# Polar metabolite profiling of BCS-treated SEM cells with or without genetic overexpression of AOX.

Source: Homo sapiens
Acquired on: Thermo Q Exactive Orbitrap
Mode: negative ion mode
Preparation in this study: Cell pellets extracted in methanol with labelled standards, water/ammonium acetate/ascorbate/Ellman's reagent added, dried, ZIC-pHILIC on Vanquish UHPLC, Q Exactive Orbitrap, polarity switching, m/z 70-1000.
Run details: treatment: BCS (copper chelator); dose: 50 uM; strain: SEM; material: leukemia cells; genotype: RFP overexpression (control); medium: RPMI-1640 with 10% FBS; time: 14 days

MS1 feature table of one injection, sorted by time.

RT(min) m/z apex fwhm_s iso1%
7.25 201.088 7.6e4 15 -
7.25 125.024 6.5e4 7 -
7.25 145.087 6.3e4 26 -
7.25 580.004 6.1e4 9 -
7.25 378.031 6.1e4 12 -
7.25 205.035 6.0e4 6 -
7.25 362.042 5.6e4 10 -
7.27 245.039 3.7e5 9 -
7.27 305.052 9.5e4 10 -
7.27 421.002 8.3e4 7 -
7.27 507.034 6.1e4 13 -
7.27 115.076 7.4e5 29 -
7.27 126.905 6.7e5 12 -
7.27 405.028 3.8e5 7 -
7.27 151.026 1.7e5 10 -
7.27 343.029 1.1e5 10 -
7.27 217.016 1.1e5 18 -
7.27 215.837 8.6e4 6 -
7.27 200.174 7.2e4 13 -
7.27 228.205 6.0e4 4 -
7.29 380.986 5.6e5 24 -
7.30 426.937 1.1e6 3 11
7.30 586.992 1.1e6 3 24
7.30 362.993 1.1e6 3 13
7.30 350.975 1.1e6 3 -
7.30 138.002 9.5e5 24 -
7.30 409.043 9.1e5 45 -
7.30 275.979 8.4e5 4 -
7.30 260.993 8.3e5 4 -
7.30 273.976 7.8e5 3 -
7.30 303.974 7.2e5 3 -
7.30 276.987 7.1e5 4 -
7.30 122.991 5.9e5 9 -
7.30 261.980 3.7e5 3 -
7.30 231.990 3.6e5 3 -
7.30 187.098 3.3e5 22 -
7.30 321.985 3.2e5 3 -
7.30 136.040 2.6e5 91 -
7.30 594.977 2.1e5 3 -
7.30 398.956 1.8e5 3 -
